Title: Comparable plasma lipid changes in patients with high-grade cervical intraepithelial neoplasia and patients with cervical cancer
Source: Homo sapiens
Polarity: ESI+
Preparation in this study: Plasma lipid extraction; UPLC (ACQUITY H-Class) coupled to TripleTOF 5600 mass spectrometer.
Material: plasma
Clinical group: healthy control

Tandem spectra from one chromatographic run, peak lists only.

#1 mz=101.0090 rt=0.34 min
55.0014:20 55.0653:20 56.9825:20 59.0172:20 59.0520:20 59.0585:20 59.0693:100 59.0759:20 59.9358:20 83.0011:39 101.0124:39

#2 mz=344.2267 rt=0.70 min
133.0828:7 326.9992:15 327.0120:15 327.0554:7 327.0707:41 327.0810:30 327.0861:22 327.0912:22 327.1985:100 327.2113:18 344.2260:82 344.2312:55

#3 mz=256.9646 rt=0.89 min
98.9751:5 164.0798:9 196.9209:9 215.1403:9 240.1316:14 256.9621:100 256.9666:76

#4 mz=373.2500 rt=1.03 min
88.1119:94 88.1145:69 88.1185:31 286.1296:19 286.1367:69 286.1439:75 356.1178:19 373.2444:94 373.2499:100

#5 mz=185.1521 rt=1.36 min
68.0506:32 81.0461:65 84.0796:100 126.0901:65

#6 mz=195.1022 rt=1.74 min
89.0599:49 89.0625:76 133.0841:100 151.0993:24 153.0752:24 153.1031:24 153.1154:24 153.9733:24 161.0910:24 163.0335:24 195.1010:76

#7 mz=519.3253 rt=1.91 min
105.1045:3 412.9572:3 415.0212:3 419.2950:3 459.1921:6 501.3924:6 519.3236:100 519.3300:77

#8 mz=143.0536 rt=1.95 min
82.9975:24 84.0835:62 101.0055:38 101.1078:100 102.0890:50 125.0264:24 143.0522:38

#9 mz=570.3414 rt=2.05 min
87.0462:32 99.1116:32 482.8756:32 487.2383:32 507.8005:32 508.1635:32 509.0302:32 553.4525:65 570.3486:100

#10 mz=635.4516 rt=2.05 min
89.0614:5 271.1571:5 333.2089:5 336.2411:5 357.0679:5 468.8860:5 506.8839:5 511.8552:5 516.4397:5 529.9319:5 547.9353:5 550.7236:5 550.7965:5 550.8495:5 551.1049:5 560.8762:5 573.8293:5 574.0663:5 574.3101:5 575.1975:5 618.1517:5 618.4047:5 635.4452:50 635.4487:100 635.4523:50 635.4559:33 635.4594:45

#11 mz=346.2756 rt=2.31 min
58.8872:5 95.0852:10 245.1492:10 251.0018:10 328.9994:10 329.0122:15 329.2071:5 329.2993:5 331.2174:5 346.2755:100

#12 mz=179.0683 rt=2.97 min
72.0508:12 73.0303:12 123.0469:12 133.0650:38 134.0578:12 161.0503:24 161.0574:100 161.0610:87 161.0664:62 179.0654:100 179.0711:38

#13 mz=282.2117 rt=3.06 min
69.0720:50 139.1153:100 222.1203:100 247.2404:100 265.2153:50 265.2452:50 265.2498:100 266.8215:50

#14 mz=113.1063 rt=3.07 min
56.0491:4 58.0812:4 64.9764:4 69.0331:8 69.0378:8 71.0765:4 71.0872:4 84.0795:4 85.0801:4 113.1064:100 113.1094:78

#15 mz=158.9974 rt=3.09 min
56.0545:3 98.9766:100 98.9837:27 99.9772:3 158.9965:23 159.0000:29

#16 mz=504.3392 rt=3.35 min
103.0417:5 209.1397:5 445.2566:9 451.8788:5 459.3732:5 459.9487:5 460.8097:5 463.0720:5 463.2058:5 469.3503:5 504.3383:100 504.3446:62

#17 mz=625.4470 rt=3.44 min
343.1912:7 503.1624:7 625.4407:100 625.4514:71

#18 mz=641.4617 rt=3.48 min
59.0599:10 565.4122:10 583.3993:20 583.4061:20 583.4129:40 641.4565:60 641.4637:100

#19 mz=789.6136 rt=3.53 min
133.0941:6 313.3179:6 401.2520:6 594.8013:6 665.0180:6 665.7834:6 665.9109:6 685.9521:6 686.1186:6 714.9341:6 789.6096:100

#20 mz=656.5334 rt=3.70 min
131.0691:8 656.5334:100

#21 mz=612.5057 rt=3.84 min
279.2379:10 357.0697:16 595.4693:21 595.5038:21 612.5042:89 612.5146:100

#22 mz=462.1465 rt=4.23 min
341.0066:9 429.0722:9 429.0781:17 429.0869:17 445.1052:43 445.1142:100 445.1231:61 445.1291:65 462.1488:83

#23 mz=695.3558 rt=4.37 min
59.0597:4 695.3456:76 695.3531:60 695.3605:100

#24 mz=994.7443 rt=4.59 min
175.0903:7 179.1234:7 828.7687:7 837.0339:7 846.6840:7 851.7937:7 857.1297:7 857.4648:7 870.7886:7 871.0221:7 889.1501:14 991.6643:7 994.7322:58 994.7456:93 994.7590:100

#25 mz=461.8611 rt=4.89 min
429.0810:19 429.0898:19 445.1052:33 445.1142:100 445.1201:76 445.1261:91 445.1350:38 445.1440:29 453.3433:19 461.8603:29

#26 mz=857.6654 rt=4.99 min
684.7722:5 695.3574:5 716.8735:5 733.7681:5 733.9021:5 734.4457:5 753.6768:5 753.8901:5 761.9769:5 765.3425:5 769.7893:5 770.1500:5 795.7396:5 796.1382:5 857.6558:89 857.6641:100 857.6724:100

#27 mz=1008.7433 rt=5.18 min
978.6218:4 978.6880:4 986.7758:4 990.8232:4 991.7084:4 997.5367:4 1008.7285:100 1008.7420:70

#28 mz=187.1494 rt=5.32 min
59.9195:16 60.0870:33 88.0202:33 88.0229:67 104.9913:33 145.0919:51 145.0988:67 169.9664:33 170.0935:16 170.1359:16 187.1457:100

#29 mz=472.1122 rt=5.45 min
59.0607:4 172.1153:16 472.1086:64 472.1178:100

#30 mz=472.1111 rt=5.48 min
116.0537:5 172.1155:22 275.0350:5 304.8971:5 323.9276:5 328.8412:5 365.9378:5 386.9896:5 472.1068:100

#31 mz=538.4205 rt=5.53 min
281.0544:18 282.0525:18 283.0500:37 505.0971:18 521.1375:18 521.1633:19 538.4214:100

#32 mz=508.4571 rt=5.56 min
177.1134:10 491.4128:34 491.4253:79 491.4378:59 491.4503:20 508.4523:100

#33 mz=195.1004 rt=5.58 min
74.9503:32 85.0709:32 89.0586:64 133.0842:100 177.1153:64

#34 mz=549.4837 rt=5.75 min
549.3137:19 549.3832:14 549.3932:29 549.3998:52 549.4131:100 549.4230:86 549.4296:62 549.4363:43 549.4462:24 549.4594:52 549.4661:29 549.4760:71 549.4826:67 549.4926:43 549.4992:52 549.8967:19 549.9100:43 549.9232:38 549.9298:24

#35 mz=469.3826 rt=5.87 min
59.0598:5 59.0685:5 340.2160:5 348.7225:5 357.3342:5 363.7756:5 368.1759:5 389.2603:5 460.8549:10 469.3776:63 469.3837:100

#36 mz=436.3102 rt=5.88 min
279.1644:9 374.2760:9 376.2932:9 377.1269:9 391.2751:14 419.3256:9 419.3777:14 420.0521:5 420.6691:5 421.2373:5 436.3096:100 436.3155:67

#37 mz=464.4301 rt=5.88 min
447.1212:39 447.3961:100 447.4081:89 447.4140:78 464.4313:83

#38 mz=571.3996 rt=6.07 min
64.9809:8 562.9084:16 562.9184:25 562.9251:25 571.3943:41 571.4044:100

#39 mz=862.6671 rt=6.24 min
818.7646:13 862.6567:57 862.6650:100 862.6774:94

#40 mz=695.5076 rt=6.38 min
633.7847:7 695.5052:100 695.5164:75

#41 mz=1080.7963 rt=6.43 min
802.4609:5 806.6047:5 893.6089:5 894.8215:5 961.3552:5 966.1273:5 967.0059:5 974.8644:5 975.0056:5 976.8638:5 977.1199:5 992.2294:5 993.1910:5 996.7519:5 998.0414:5 998.1396:5 1010.0172:5 1080.7920:100 1080.8059:66

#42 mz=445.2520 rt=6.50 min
185.1163:25 298.2333:16 428.3728:83 428.3816:58 428.3875:100 429.0866:33 445.2510:58 445.2570:33

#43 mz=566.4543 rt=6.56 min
336.2484:3 372.2240:3 384.1401:3 462.9171:3 504.7224:3 504.7890:3 504.8589:3 506.2853:3 508.3729:3 521.8278:3 522.8967:3 522.9516:7 535.3604:3 566.4537:100 566.4604:65

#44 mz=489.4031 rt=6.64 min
59.0620:16 59.0696:8 389.8271:4 397.6574:4 409.3702:4 426.9705:4 489.4048:100

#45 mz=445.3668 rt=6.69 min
59.0607:58 185.1159:44 428.3603:72 428.3720:86 428.3808:86 428.3896:72 429.0770:58 445.3605:100 445.3695:86

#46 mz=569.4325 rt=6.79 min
59.0653:5 488.3639:10 551.4224:5 552.4149:5 569.4301:100 569.4401:42

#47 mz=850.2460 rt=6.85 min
355.0681:9 371.0857:9 573.4905:9 815.2034:19 850.2530:100

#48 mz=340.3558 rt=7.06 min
59.0631:5 220.0990:5 223.1299:5 253.1536:5 256.1026:5 259.0891:5 279.9471:5 280.1362:5 282.0550:5 282.1784:5 340.3520:47 340.3598:100

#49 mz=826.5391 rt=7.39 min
549.4645:14 549.4744:28 549.4844:52 549.4910:35 549.5009:24 809.4984:17 809.5065:35 809.5185:35 809.5266:28 826.5269:93 826.5391:100 826.5513:71

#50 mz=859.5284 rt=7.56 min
313.2782:14 361.2692:14 599.4733:22 599.4802:22 599.4941:92 599.5045:57 599.5114:64 599.5217:57 859.5320:100

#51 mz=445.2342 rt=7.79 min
59.0643:18 341.0098:14 429.0786:14 429.0904:22 445.2340:87 445.2399:100
